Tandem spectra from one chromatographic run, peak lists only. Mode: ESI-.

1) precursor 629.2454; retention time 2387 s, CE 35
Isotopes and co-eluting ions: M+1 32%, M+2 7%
{"peakList": [[192.978, 671], [217.105, 467], [235.138, 861], [273.286, 4751], [277.123, 783], [291.290, 10000], [337.173, 3059], [443.204, 6670], [611.231, 1367]]}

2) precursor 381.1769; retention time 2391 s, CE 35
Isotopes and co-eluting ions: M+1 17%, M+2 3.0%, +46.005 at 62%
{"peakList": [[161.087, 1123], [249.087, 10000]]}

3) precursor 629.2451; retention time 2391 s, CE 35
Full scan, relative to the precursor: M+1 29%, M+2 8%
{"peakList": [[193.113, 615], [235.129, 748], [273.258, 6099], [276.958, 743], [291.195, 10000], [319.170, 410], [337.084, 3354], [355.078, 472], [443.140, 7725], [496.305, 588], [497.443, 472], [611.214, 2045]]}

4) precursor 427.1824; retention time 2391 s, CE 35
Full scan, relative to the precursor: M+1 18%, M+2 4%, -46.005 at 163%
{"peakList": [[145.181, 469], [234.823, 617], [241.050, 1672], [275.206, 614], [321.264, 715], [339.418, 1407], [353.412, 1018], [355.161, 688], [365.148, 1481], [367.029, 542], [369.131, 650], [381.325, 10000], [383.204, 762], [409.392, 2075]]}

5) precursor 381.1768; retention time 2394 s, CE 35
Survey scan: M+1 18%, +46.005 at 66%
{"peakList": [[160.974, 1236], [249.088, 10000]]}

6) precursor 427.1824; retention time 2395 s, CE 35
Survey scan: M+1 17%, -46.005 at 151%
{"peakList": [[205.007, 534], [241.118, 1749], [243.045, 1160], [294.182, 966], [339.271, 1317], [355.372, 1981], [361.320, 783], [365.327, 1166], [368.031, 518], [381.170, 10000], [383.172, 2166], [390.744, 830], [409.437, 1019], [410.503, 901]]}

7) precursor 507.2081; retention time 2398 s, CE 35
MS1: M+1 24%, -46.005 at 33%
{"peakList": [[447.221, 465], [461.139, 10000], [489.281, 470]]}

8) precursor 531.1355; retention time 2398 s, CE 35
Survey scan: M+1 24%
{"peakList": [[487.265, 10000]]}

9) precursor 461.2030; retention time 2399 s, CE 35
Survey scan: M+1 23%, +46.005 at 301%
{"peakList": [[149.041, 2014], [191.035, 966], [233.043, 1289], [235.098, 824], [293.126, 2939], [298.048, 548], [299.143, 6758], [311.104, 589], [327.249, 3958], [328.224, 10000], [329.207, 2600], [367.260, 2184], [443.309, 528], [446.081, 3877]]}

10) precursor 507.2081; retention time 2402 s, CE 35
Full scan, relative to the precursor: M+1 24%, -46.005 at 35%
{"peakList": [[447.268, 771], [461.326, 10000], [489.230, 1219]]}

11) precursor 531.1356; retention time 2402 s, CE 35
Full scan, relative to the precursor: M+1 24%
{"peakList": [[487.199, 10000]]}

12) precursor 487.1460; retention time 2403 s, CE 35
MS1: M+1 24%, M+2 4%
{"peakList": [[175.034, 1315], [269.147, 2260], [365.301, 543], [369.135, 439], [383.194, 10000], [401.248, 1328], [425.377, 415], [427.256, 2512], [445.268, 527], [451.229, 522], [468.335, 733], [469.270, 3435]]}

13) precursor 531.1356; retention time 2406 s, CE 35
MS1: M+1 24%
{"peakList": [[487.227, 10000]]}

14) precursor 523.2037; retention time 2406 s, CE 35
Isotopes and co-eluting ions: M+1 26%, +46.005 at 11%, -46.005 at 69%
{"peakList": [[403.309, 616], [463.301, 639], [477.142, 10000], [481.280, 855], [505.384, 1565]]}

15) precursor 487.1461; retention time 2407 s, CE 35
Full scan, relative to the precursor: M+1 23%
{"peakList": [[175.022, 975], [269.078, 2549], [365.317, 446], [369.201, 421], [383.226, 10000], [401.351, 1312], [427.141, 2751], [451.257, 468], [468.285, 546], [469.296, 3728]]}

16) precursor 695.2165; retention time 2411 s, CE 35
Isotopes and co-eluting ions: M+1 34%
{"peakList": [[297.129, 592], [309.254, 3811], [312.173, 651], [324.196, 2539], [327.240, 8159], [339.121, 10000], [651.217, 738]]}

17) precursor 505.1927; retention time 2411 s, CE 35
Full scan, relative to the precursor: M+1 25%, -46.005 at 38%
{"peakList": [[156.991, 2257], [173.106, 2432], [175.008, 2603], [192.973, 1753], [235.042, 1542], [329.168, 1276], [337.158, 1329], [343.112, 1270], [387.275, 2632], [399.198, 1284], [445.286, 9521], [459.176, 2010], [486.253, 3708], [487.199, 10000]]}

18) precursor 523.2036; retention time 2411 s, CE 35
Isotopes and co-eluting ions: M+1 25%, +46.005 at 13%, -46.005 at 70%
{"peakList": [[403.318, 433], [463.338, 1359], [477.135, 10000], [481.296, 879], [505.140, 1232]]}

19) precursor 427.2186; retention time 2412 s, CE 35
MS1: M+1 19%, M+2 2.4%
{"peakList": [[149.065, 2883], [192.929, 808], [237.138, 6230], [243.089, 2302], [295.321, 1526], [321.240, 1552], [325.301, 1495], [339.154, 3525], [365.331, 1576], [379.278, 547], [381.268, 1230], [382.391, 1532], [383.269, 10000], [408.885, 789]]}

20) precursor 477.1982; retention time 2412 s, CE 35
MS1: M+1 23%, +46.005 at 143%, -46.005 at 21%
{"peakList": [[160.891, 432], [183.133, 1798], [191.064, 408], [233.134, 1534], [293.170, 3013], [299.089, 569], [314.110, 3511], [315.228, 1256], [345.206, 10000], [357.237, 1345], [377.168, 1814]]}

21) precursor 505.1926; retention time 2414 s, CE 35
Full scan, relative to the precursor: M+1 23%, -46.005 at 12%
{"peakList": [[157.124, 2164], [160.835, 1388], [175.036, 5044], [191.070, 1395], [235.135, 1299], [329.198, 1055], [387.243, 2408], [418.232, 1088], [425.353, 1107], [445.287, 9849], [459.316, 1122], [460.263, 1166], [486.113, 6240], [487.168, 10000]]}

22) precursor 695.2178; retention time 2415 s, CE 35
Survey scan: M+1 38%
{"peakList": [[297.008, 729], [309.203, 3708], [312.276, 648], [324.199, 3008], [327.251, 9521], [337.213, 522], [339.156, 10000], [651.341, 706]]}

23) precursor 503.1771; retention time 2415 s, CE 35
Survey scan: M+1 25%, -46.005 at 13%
{"peakList": [[157.042, 612], [175.045, 1120], [299.178, 635], [327.109, 2174], [399.183, 2440], [417.133, 2404], [443.202, 2399], [459.258, 2681], [467.213, 442], [485.227, 10000]]}

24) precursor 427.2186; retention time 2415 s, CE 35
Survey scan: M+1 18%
{"peakList": [[148.990, 2312], [192.976, 1833], [237.134, 2905], [243.074, 4526], [251.253, 767], [275.220, 993], [293.238, 849], [295.137, 1182], [321.308, 1418], [325.178, 2075], [339.227, 2013], [365.192, 1158], [381.339, 707], [383.264, 10000]]}

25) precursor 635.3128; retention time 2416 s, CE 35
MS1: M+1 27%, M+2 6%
{"peakList": [[353.121, 873], [375.019, 494], [383.277, 568], [459.304, 2649], [473.090, 3271], [503.188, 1184], [515.240, 1299], [543.295, 494], [575.324, 1448], [587.254, 1196], [589.236, 10000], [591.363, 613], [616.731, 729], [617.358, 1416]]}

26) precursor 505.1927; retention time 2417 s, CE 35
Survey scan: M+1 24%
{"peakList": [[156.978, 1694], [160.967, 1600], [173.051, 2233], [175.037, 5513], [191.160, 1273], [235.026, 2004], [387.308, 3833], [399.865, 1827], [445.391, 10000], [458.348, 2020], [460.279, 1307], [469.236, 1436], [486.165, 6748], [487.264, 9194]]}

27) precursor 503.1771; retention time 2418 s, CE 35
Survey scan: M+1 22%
{"peakList": [[157.040, 599], [161.028, 673], [174.965, 737], [327.114, 2583], [399.161, 2227], [417.186, 2183], [443.217, 2883], [457.199, 735], [459.186, 2400], [467.295, 592], [485.175, 10000]]}

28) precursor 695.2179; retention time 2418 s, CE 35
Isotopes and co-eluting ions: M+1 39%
{"peakList": [[294.152, 434], [297.207, 515], [309.237, 4038], [312.085, 768], [324.219, 2571], [327.252, 8545], [339.179, 10000], [357.250, 470], [651.192, 551]]}

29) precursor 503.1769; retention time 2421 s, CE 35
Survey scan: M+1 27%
{"peakList": [[157.009, 599], [161.132, 673], [174.945, 856], [327.195, 1996], [385.329, 440], [399.155, 2231], [417.234, 2206], [443.148, 1458], [457.237, 1107], [459.213, 2386], [467.271, 403], [485.224, 10000]]}

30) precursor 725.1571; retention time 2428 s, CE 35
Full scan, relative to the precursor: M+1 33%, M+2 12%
{"peakList": [[477.213, 3208], [519.251, 4402], [563.257, 447], [603.178, 407], [681.133, 10000], [706.103, 541], [707.229, 1188]]}

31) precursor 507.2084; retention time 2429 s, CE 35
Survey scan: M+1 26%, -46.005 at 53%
{"peakList": [[345.214, 2830], [375.129, 661], [447.397, 792], [461.297, 10000], [489.356, 1450]]}

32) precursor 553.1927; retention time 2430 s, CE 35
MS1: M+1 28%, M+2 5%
{"peakList": [[327.235, 1565], [375.030, 10000], [390.203, 401]]}

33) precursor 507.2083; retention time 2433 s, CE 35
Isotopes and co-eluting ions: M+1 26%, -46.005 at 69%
{"peakList": [[345.209, 2068], [375.246, 507], [447.324, 459], [461.183, 10000], [488.512, 681], [489.296, 1564]]}

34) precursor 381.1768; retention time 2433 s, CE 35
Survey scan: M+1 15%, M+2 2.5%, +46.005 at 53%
{"peakList": [[160.985, 940], [176.998, 1187], [249.074, 10000]]}

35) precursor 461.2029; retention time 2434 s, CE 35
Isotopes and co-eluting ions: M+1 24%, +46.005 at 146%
{"peakList": [[149.050, 1506], [160.981, 3118], [191.034, 2267], [233.044, 1823], [235.223, 945], [293.122, 3799], [299.174, 545], [311.294, 638], [329.151, 10000], [367.293, 5181], [417.015, 704], [425.303, 599], [429.144, 2773], [443.335, 566]]}

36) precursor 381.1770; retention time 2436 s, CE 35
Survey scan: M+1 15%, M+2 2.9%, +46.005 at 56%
{"peakList": [[161.036, 897], [177.094, 750], [217.117, 503], [218.134, 610], [249.215, 10000]]}

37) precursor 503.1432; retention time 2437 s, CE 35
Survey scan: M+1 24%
{"peakList": [[399.256, 5386], [417.223, 892], [473.310, 1685], [485.207, 10000]]}

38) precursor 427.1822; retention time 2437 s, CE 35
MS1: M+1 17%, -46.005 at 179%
{"peakList": [[125.093, 1322], [143.117, 1416], [163.148, 1130], [223.058, 939], [265.118, 2717], [284.930, 682], [340.270, 1493], [365.170, 5078], [367.184, 1198], [381.189, 3845], [383.334, 3584], [409.252, 10000]]}

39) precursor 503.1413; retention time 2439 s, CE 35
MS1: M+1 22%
{"peakList": [[399.195, 5171], [417.186, 840], [473.182, 1416], [485.189, 10000]]}

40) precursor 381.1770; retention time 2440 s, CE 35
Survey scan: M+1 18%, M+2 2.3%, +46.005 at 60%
{"peakList": [[160.945, 1004], [177.085, 584], [217.093, 812], [218.101, 1174], [249.134, 10000]]}

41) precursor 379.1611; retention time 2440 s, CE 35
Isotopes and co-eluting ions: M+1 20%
{"peakList": [[155.147, 576], [199.164, 800], [213.246, 775], [217.051, 10000], [259.142, 2069], [361.277, 1204]]}

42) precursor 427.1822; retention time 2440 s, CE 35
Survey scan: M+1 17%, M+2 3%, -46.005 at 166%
{"peakList": [[162.951, 8599], [265.250, 2598], [267.160, 7549], [297.920, 6899], [317.991, 4929], [345.410, 3459], [347.398, 3171], [365.419, 3462], [379.349, 9180], [381.232, 8105], [383.458, 3169], [398.326, 8799], [408.355, 8345], [409.208, 10000]]}

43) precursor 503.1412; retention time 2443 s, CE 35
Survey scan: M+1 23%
{"peakList": [[399.141, 5142], [417.215, 851], [473.219, 1526], [485.144, 10000]]}

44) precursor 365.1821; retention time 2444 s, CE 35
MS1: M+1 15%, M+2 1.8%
{"peakList": [[157.115, 646], [203.134, 5908], [319.257, 592], [347.234, 10000]]}

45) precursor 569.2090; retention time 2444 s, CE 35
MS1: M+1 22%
{"peakList": [[525.197, 10000]]}

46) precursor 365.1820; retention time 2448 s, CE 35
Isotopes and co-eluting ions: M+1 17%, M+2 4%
{"peakList": [[157.075, 591], [203.132, 5811], [301.209, 409], [319.249, 523], [347.227, 10000]]}

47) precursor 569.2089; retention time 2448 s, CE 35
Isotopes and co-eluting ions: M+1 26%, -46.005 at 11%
{"peakList": [[525.356, 10000]]}

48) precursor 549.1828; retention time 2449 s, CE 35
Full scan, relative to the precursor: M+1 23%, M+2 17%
{"peakList": [[341.199, 10000], [387.196, 1667], [429.199, 712], [429.993, 499], [431.172, 538], [445.089, 551], [489.085, 1382], [502.508, 1948], [503.193, 1384], [504.343, 479], [506.217, 740], [507.294, 616], [530.131, 1083], [531.330, 1385]]}

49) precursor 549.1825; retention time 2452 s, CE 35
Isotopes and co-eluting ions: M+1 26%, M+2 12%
{"peakList": [[341.114, 10000], [387.313, 1321], [417.322, 533], [431.201, 437], [489.144, 1719], [502.158, 649], [502.828, 2450], [504.137, 462], [505.265, 623], [507.265, 752], [530.325, 553], [531.275, 1382]]}

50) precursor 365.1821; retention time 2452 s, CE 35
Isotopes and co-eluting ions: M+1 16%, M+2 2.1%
{"peakList": [[157.180, 618], [203.123, 6089], [301.160, 419], [319.143, 503], [347.223, 10000]]}

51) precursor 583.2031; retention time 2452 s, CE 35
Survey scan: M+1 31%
{"peakList": [[407.282, 1978], [408.152, 1976], [418.211, 9409], [419.034, 2871], [419.858, 1886], [432.345, 2878], [436.139, 2350], [488.308, 2155], [490.174, 1978], [524.386, 2220], [540.268, 3413], [547.740, 2886], [548.362, 5547], [566.410, 10000]]}

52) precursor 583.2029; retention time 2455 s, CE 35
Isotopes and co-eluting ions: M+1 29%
{"peakList": [[178.948, 9727], [355.183, 2426], [357.304, 3723], [387.375, 2141], [407.346, 3599], [417.181, 8745], [431.224, 2520], [536.646, 10000], [537.321, 3350], [539.191, 2139], [547.350, 3032], [553.193, 2778], [564.272, 2146], [565.141, 5767]]}

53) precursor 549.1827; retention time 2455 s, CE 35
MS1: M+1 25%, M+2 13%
{"peakList": [[341.058, 10000], [387.168, 612], [489.251, 754], [507.325, 515], [530.343, 580], [531.438, 406]]}

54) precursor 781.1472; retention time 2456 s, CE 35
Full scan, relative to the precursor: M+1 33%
{"peakList": [[489.249, 1781], [531.279, 1240], [693.190, 10000], [736.731, 775]]}

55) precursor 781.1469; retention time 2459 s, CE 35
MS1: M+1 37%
{"peakList": [[489.190, 1689], [531.130, 1237], [693.185, 10000], [736.832, 696]]}

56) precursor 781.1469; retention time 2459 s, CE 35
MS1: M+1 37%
{"peakList": [[285.926, 798], [341.272, 575], [447.270, 1168], [448.300, 1624], [452.405, 563], [490.170, 1708], [496.188, 639], [532.187, 690], [606.262, 603], [620.274, 1769], [636.120, 571], [694.172, 10000], [738.102, 844], [764.232, 2058]]}

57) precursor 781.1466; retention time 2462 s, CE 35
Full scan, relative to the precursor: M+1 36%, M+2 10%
{"peakList": [[489.219, 1644], [531.223, 1219], [693.139, 10000], [736.788, 795]]}

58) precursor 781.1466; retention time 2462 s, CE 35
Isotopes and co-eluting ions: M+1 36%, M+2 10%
{"peakList": [[447.173, 1182], [448.209, 815], [489.262, 1565], [490.330, 2208], [531.882, 754], [549.211, 798], [591.308, 658], [620.402, 1151], [641.387, 662], [693.101, 627], [694.275, 10000], [702.457, 764], [738.023, 489], [764.231, 1282]]}

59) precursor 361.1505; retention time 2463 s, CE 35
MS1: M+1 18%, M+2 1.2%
{"peakList": [[155.150, 3169], [199.067, 10000]]}

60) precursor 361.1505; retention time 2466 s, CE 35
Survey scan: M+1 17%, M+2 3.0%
{"peakList": [[155.127, 2876], [199.085, 10000]]}

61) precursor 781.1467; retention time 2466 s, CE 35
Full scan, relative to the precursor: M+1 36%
{"peakList": [[489.397, 435], [490.172, 993], [532.199, 557], [620.319, 419], [694.210, 10000]]}

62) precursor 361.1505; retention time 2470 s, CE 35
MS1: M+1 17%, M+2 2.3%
{"peakList": [[155.075, 2844], [199.101, 10000]]}

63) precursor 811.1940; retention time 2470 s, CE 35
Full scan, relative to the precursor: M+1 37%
{"peakList": [[563.281, 1543], [605.221, 10000], [766.490, 453], [767.135, 1681]]}

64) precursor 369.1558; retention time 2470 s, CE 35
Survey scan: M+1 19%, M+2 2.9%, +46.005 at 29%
{"peakList": [[140.832, 516], [160.977, 1125], [204.057, 1003], [205.084, 706], [287.196, 1713], [290.167, 764], [313.108, 767], [323.366, 1162], [325.387, 2810], [327.167, 898], [351.180, 10000], [353.331, 597], [354.133, 1637]]}

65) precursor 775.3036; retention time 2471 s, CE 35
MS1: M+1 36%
{"peakList": [[361.141, 2883], [505.394, 2347], [567.061, 2883], [571.471, 2096], [595.211, 7407], [599.398, 1946], [611.108, 7617], [613.200, 9282], [649.351, 3181], [659.771, 2001], [715.466, 3374], [727.514, 2556], [731.420, 6729], [757.470, 10000]]}

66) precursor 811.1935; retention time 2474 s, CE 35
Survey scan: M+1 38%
{"peakList": [[563.192, 809], [605.218, 10000], [767.101, 1210]]}

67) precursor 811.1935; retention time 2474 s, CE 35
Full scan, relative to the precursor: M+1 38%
{"peakList": [[563.279, 787], [564.276, 963], [605.132, 4880], [606.227, 10000], [767.074, 1481], [768.116, 1729], [793.250, 709]]}

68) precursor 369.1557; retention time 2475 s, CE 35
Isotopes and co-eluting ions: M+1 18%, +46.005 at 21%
{"peakList": [[159.021, 1663], [207.077, 1389], [282.048, 645], [309.172, 515], [323.165, 960], [324.991, 1329], [335.192, 896], [341.080, 2041], [351.214, 10000], [352.313, 712], [354.079, 1321]]}

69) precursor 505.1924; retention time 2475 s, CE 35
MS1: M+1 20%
{"peakList": [[156.957, 2460], [175.051, 3975], [192.869, 800], [235.157, 3821], [325.375, 990], [329.237, 2373], [343.282, 844], [387.174, 1429], [389.038, 1464], [445.210, 8691], [459.165, 3228], [469.362, 1750], [486.314, 3472], [487.293, 10000]]}

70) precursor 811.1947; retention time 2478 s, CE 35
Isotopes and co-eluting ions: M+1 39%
{"peakList": [[519.135, 2856], [561.178, 876], [563.299, 486], [605.154, 10000], [723.232, 2469], [766.933, 2274]]}

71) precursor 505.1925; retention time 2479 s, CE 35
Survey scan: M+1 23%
{"peakList": [[156.972, 1982], [160.979, 1726], [175.069, 2678], [193.149, 3240], [235.110, 6499], [329.293, 2644], [340.302, 3914], [341.200, 3586], [389.062, 2856], [412.245, 2487], [445.263, 6528], [459.493, 1981], [486.040, 2493], [487.236, 10000]]}

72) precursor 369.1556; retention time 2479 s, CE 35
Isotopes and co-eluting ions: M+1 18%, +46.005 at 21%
{"peakList": [[113.014, 851], [209.205, 2057], [216.263, 933], [245.051, 1776], [279.027, 1790], [282.229, 2676], [287.141, 2360], [289.324, 931], [297.073, 2515], [309.187, 1125], [327.304, 1000], [333.317, 2634], [351.070, 10000], [354.057, 1992]]}

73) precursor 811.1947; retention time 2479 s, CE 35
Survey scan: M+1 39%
{"peakList": [[477.260, 1412], [519.201, 6748], [520.263, 8618], [561.119, 1758], [562.233, 2546], [605.276, 8223], [606.254, 9321], [649.002, 1196], [723.359, 2964], [724.233, 10000], [767.157, 5791], [768.048, 3203], [793.288, 1432], [794.443, 1041]]}

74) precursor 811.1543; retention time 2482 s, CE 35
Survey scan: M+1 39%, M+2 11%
{"peakList": [[477.147, 743], [519.163, 10000], [561.147, 3618], [603.109, 586], [605.247, 4595], [663.287, 646], [723.159, 9795], [766.937, 5571]]}

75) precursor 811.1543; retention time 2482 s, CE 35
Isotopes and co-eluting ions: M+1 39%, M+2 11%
{"peakList": [[315.210, 1359], [477.040, 1760], [478.188, 2133], [519.147, 4163], [520.243, 9458], [562.215, 4473], [606.220, 2527], [649.425, 2603], [650.124, 2216], [723.551, 1478], [724.190, 10000], [767.674, 9253], [793.330, 1396], [794.387, 1029]]}

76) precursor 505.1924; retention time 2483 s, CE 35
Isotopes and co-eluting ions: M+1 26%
{"peakList": [[161.073, 1049], [174.979, 2163], [193.181, 3333], [235.133, 3301], [329.118, 2297], [341.201, 4248], [342.210, 2389], [389.207, 2817], [412.208, 1777], [413.163, 1899], [443.227, 1266], [445.211, 4595], [461.293, 1036], [487.298, 10000]]}

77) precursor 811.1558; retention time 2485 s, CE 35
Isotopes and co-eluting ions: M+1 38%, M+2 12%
{"peakList": [[477.208, 630], [519.214, 10000], [561.256, 3359], [603.054, 608], [605.298, 1803], [723.212, 8652], [766.803, 4524]]}

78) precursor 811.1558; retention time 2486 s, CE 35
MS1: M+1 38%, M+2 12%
{"peakList": [[477.161, 3342], [478.306, 3574], [519.034, 4824], [520.186, 10000], [561.235, 1904], [562.258, 3127], [649.201, 2234], [650.163, 2727], [723.143, 2015], [724.179, 9028], [767.935, 7271], [776.257, 956], [793.146, 1880], [794.200, 1172]]}

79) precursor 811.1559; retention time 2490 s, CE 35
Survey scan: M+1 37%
{"peakList": [[519.202, 10000], [561.047, 2296], [605.247, 812], [722.448, 522], [723.130, 4722], [766.819, 2942]]}

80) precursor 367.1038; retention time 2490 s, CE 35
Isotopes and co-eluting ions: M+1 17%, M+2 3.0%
{"peakList": [[118.932, 1721], [162.961, 10000]]}

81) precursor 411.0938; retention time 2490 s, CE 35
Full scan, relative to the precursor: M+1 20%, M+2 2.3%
{"peakList": [[161.198, 3535], [193.055, 1432], [202.213, 1604], [230.859, 6279], [243.030, 989], [310.138, 809], [334.665, 2054], [339.246, 3486], [351.021, 1771], [366.446, 3657], [367.180, 10000], [375.297, 1675], [392.421, 1343], [396.467, 897]]}

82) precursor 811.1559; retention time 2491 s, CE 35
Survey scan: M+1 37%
{"peakList": [[477.162, 418], [519.172, 5127], [520.205, 10000], [561.053, 874], [562.205, 1467], [635.396, 489], [724.114, 3394], [725.971, 468], [767.463, 2389], [768.111, 1526], [794.448, 696]]}

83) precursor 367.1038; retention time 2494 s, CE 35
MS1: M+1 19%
{"peakList": [[119.012, 1538], [163.022, 10000]]}

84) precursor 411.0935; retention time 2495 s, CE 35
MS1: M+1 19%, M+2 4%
{"peakList": [[131.952, 1902], [162.889, 1099], [230.832, 484], [243.907, 1010], [246.884, 699], [364.945, 485], [367.097, 10000], [383.052, 614], [393.206, 569]]}

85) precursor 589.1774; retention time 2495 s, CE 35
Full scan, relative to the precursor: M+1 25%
{"peakList": [[241.152, 577], [373.211, 1935], [399.230, 2317], [417.142, 10000], [527.219, 2566], [529.260, 3140], [545.203, 3438], [571.195, 3867]]}

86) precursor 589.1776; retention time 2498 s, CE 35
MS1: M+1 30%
{"peakList": [[241.129, 679], [373.274, 2159], [399.217, 2480], [417.176, 10000], [527.208, 2756], [529.217, 2988], [545.322, 3972], [571.216, 4355]]}

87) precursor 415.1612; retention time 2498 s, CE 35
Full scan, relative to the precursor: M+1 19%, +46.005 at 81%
{"peakList": [[131.011, 2017], [143.025, 848], [148.978, 8916], [153.032, 882], [160.904, 541], [191.104, 3884], [211.063, 1572], [221.095, 1649], [250.885, 1978], [293.090, 2354], [310.958, 1418], [315.193, 643], [371.207, 10000], [397.282, 4065]]}

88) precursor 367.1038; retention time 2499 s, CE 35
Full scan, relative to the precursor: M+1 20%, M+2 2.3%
{"peakList": [[119.017, 1361], [163.020, 10000]]}

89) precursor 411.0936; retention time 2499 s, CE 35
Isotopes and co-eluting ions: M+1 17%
{"peakList": [[241.244, 614], [359.341, 611], [365.131, 789], [366.434, 2539], [367.150, 10000], [383.231, 606]]}

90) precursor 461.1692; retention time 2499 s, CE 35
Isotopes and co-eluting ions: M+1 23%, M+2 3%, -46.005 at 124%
{"peakList": [[148.989, 788], [161.064, 485], [233.158, 596], [235.066, 851], [293.191, 2424], [329.184, 2025], [367.186, 2377], [415.214, 10000]]}

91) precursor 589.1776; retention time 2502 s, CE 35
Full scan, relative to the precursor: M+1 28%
{"peakList": [[241.097, 662], [373.135, 2262], [399.227, 2961], [417.186, 10000], [527.323, 3076], [529.257, 3145], [545.200, 3806], [571.257, 4407]]}

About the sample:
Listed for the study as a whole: Petroselinum crispum, blank sample
Acquired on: LTQ-FT (Thermo Fisher Scientific)
Sample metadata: treatment: greenhouse grown, 34S labeled; organism: Petroselinum crispum; cultivar: Paramount; tissue: shoot
Title: LC-MS analysis of parsley
